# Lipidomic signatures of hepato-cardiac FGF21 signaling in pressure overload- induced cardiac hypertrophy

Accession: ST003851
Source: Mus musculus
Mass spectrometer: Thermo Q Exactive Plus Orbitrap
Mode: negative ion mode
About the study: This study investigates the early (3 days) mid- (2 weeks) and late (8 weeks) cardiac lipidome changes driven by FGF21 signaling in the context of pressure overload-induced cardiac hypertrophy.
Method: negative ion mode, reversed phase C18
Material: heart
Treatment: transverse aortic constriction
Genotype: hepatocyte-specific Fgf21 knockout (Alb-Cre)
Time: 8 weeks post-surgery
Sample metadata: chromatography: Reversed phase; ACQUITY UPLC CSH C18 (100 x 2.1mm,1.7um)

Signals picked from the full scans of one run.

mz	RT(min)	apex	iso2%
726.645	5.88	1.1e5	-
232.929	5.88	1.0e5	-
214.993	5.88	9.8e4	-
305.023	5.88	9.4e4	-
467.034	5.88	8.9e4	-
710.650	5.88	8.6e4	-
223.019	5.88	8.1e4	-
265.010	5.88	8.0e4	-
180.889	5.88	7.6e4	-
327.233	5.88	7.3e4	-
663.029	5.88	6.4e4	-
221.878	5.91	2.6e5	-
258.007	5.91	2.0e5	-
174.076	5.91	1.7e5	-
163.888	5.91	1.3e5	-
160.973	5.91	1.3e5	-
255.233	5.91	1.3e5	-
273.017	5.91	1.2e5	-
351.009	5.91	1.1e5	-
447.027	5.91	1.1e5	-
233.004	5.91	9.7e4	-
465.018	5.91	9.1e4	-
159.974	5.93	3.5e5	-
164.888	5.93	3.3e5	-
473.283	5.93	3.1e5	-
950.397	5.93	3.0e5	-
755.487	5.93	1.9e5	-
177.859	5.93	1.5e5	-
160.887	5.93	1.2e5	-
197.002	5.93	7.4e4	-
798.529	5.95	3.3e5	-
919.443	5.95	3.1e5	-
150.888	5.95	2.3e5	-
759.518	5.95	2.0e5	-
180.858	5.95	1.9e5	-
161.888	5.95	1.6e5	-
162.887	5.95	1.5e5	-
200.997	5.95	9.4e4	-
166.890	5.95	8.2e4	-
162.998	5.95	7.2e4	-
301.012	5.95	7.1e4	-
747.609	5.97	1.3e5	-
561.037	5.97	9.5e4	-
284.997	5.97	6.0e4	-
180.991	5.97	5.9e4	-
593.043	5.98	9.2e4	-
180.988	5.98	9.2e4	-
202.993	5.98	8.2e4	-
501.036	5.98	7.2e4	-
358.997	5.98	6.4e4	-
790.522	5.99	1.3e5	-
543.046	6.01	8.7e4	-
633.037	6.01	6.6e4	-
255.026	6.01	6.0e4	-
675.047	6.01	5.9e4	-
822.567	6.02	1.0e5	-
533.042	6.02	6.6e4	-
579.028	6.02	6.3e4	-
238.932	6.02	5.9e4	-
874.561	6.03	1.1e5	-
778.539	6.03	1.0e5	-
423.008	6.03	7.1e4	-
373.011	6.04	8.4e4	-
401.006	6.04	7.1e4	-
283.001	6.04	6.5e4	-
433.048	6.04	6.0e4	-
1025.507	6.06	1.8e5	-
186.998	6.06	1.0e5	-
259.001	6.06	9.0e4	-
250.995	6.06	8.5e4	-
251.140	6.06	5.9e4	-
816.553	6.07	1.4e5	36
355.020	6.07	1.4e5	-
812.525	6.07	9.7e4	-
397.031	6.07	8.4e4	-
174.955	6.07	8.2e4	-
339.008	6.07	7.8e4	-
839.543	6.07	7.7e4	-
341.858	6.07	7.6e4	-
786.566	6.07	7.3e4	-
547.021	6.07	7.3e4	-
839.564	6.07	7.0e4	-
509.024	6.07	6.9e4	-
209.004	6.07	6.9e4	-
365.025	6.07	6.7e4	-
639.065	6.07	6.6e4	-
838.561	6.07	6.2e4	-
340.860	6.07	6.2e4	-
589.032	6.07	6.2e4	-
159.978	6.07	5.9e4	-
893.567	6.08	1.7e5	-
990.554	6.08	1.2e5	-
342.855	6.08	1.0e5	-
204.988	6.08	8.0e4	-
760.559	6.08	7.5e4	-
387.027	6.08	7.1e4	-
455.014	6.08	7.0e4	-
661.031	6.08	6.9e4	-
944.564	6.08	6.8e4	-
253.119	6.08	6.7e4	-
367.020	6.08	6.5e4	-
158.081	6.09	3.6e5	-
1024.508	6.09	9.8e4	-
866.548	6.09	9.3e4	-
337.030	6.09	8.0e4	-
245.004	6.09	6.8e4	-
371.015	6.09	6.8e4	-
750.509	6.10	1.2e5	-
234.999	6.10	6.8e4	-
196.878	6.10	5.9e4	-
843.593	6.12	3.5e5	-
845.599	6.12	7.2e4	-
527.035	6.12	6.4e4	-
762.601	6.13	2.3e5	-
772.531	6.13	1.2e5	-
178.857	6.13	1.2e5	-
226.994	6.13	7.4e4	-
166.086	6.13	6.4e4	-
859.588	6.14	3.4e5	26
838.541	6.14	1.3e5	-
210.848	6.14	1.1e5	-
814.540	6.14	1.0e5	-
333.856	6.14	9.4e4	-
751.513	6.14	6.9e4	-
565.049	6.14	6.5e4	-
156.065	6.14	6.5e4	-
246.824	6.16	2.5e5	-
242.906	6.16	1.8e5	-
336.856	6.16	1.5e5	-
243.824	6.16	1.5e5	-
176.858	6.16	1.5e5	-
207.878	6.16	1.0e5	-
822.530	6.16	9.5e4	-
330.857	6.16	9.0e4	-
433.012	6.16	6.6e4	-
235.145	6.16	6.1e4	-
224.998	6.16	6.0e4	-
180.858	6.17	3.9e5	-
182.860	6.17	1.7e5	-
240.825	6.17	1.6e5	-
242.823	6.17	1.1e5	-
334.855	6.17	8.0e4	-
541.050	6.17	7.2e4	-
297.146	6.17	7.0e4	-
204.878	6.17	6.8e4	-
509.044	6.17	6.1e4	-
937.454	6.18	2.9e5	22
174.860	6.18	2.6e5	-
244.823	6.18	1.5e5	-
201.858	6.18	1.5e5	-
856.512	6.18	1.1e5	-
248.826	6.18	8.9e4	-
199.850	6.18	8.4e4	-
212.997	6.18	8.2e4	-
262.995	6.18	7.3e4	-
205.877	6.18	6.9e4	-
212.845	6.18	6.6e4	-
338.858	6.18	6.3e4	-
934.455	6.20	3.5e5	64
210.848	6.20	1.6e5	-
182.855	6.20	1.3e5	-
219.113	6.20	1.0e5	-
258.901	6.20	9.8e4	-
150.888	6.20	9.7e4	-
1012.410	6.20	8.0e4	-
659.514	6.20	7.0e4	-
198.864	6.20	6.8e4	-
790.540	6.21	3.3e5	17
212.849	6.21	2.1e5	-
709.647	6.21	1.5e5	-
992.461	6.21	1.4e5	28
208.848	6.21	1.3e5	-
180.855	6.21	1.1e5	-
179.856	6.21	1.0e5	-
279.171	6.21	8.6e4	-
413.026	6.21	7.6e4	-
700.493	6.21	6.6e4	-
289.012	6.21	5.9e4	-
810.566	6.22	3.8e5	-
179.859	6.22	1.6e5	-
161.912	6.22	8.9e4	-
247.000	6.22	8.7e4	-
807.538	6.22	7.0e4	-
353.025	6.22	6.6e4	-
693.038	6.22	6.3e4	-
248.999	6.22	5.9e4	-
759.519	6.23	3.2e5	-
178.858	6.23	3.2e5	-
209.849	6.23	1.7e5	-
210.848	6.23	1.6e5	-
206.850	6.23	1.2e5	-
221.129	6.23	1.1e5	-
245.824	6.23	9.8e4	-
859.444	6.23	8.4e4	-
349.013	6.23	7.9e4	-
731.622	6.23	7.4e4	-
235.003	6.23	6.9e4	-
214.846	6.23	6.6e4	-
245.004	6.23	6.3e4	-
177.859	6.25	3.1e5	-
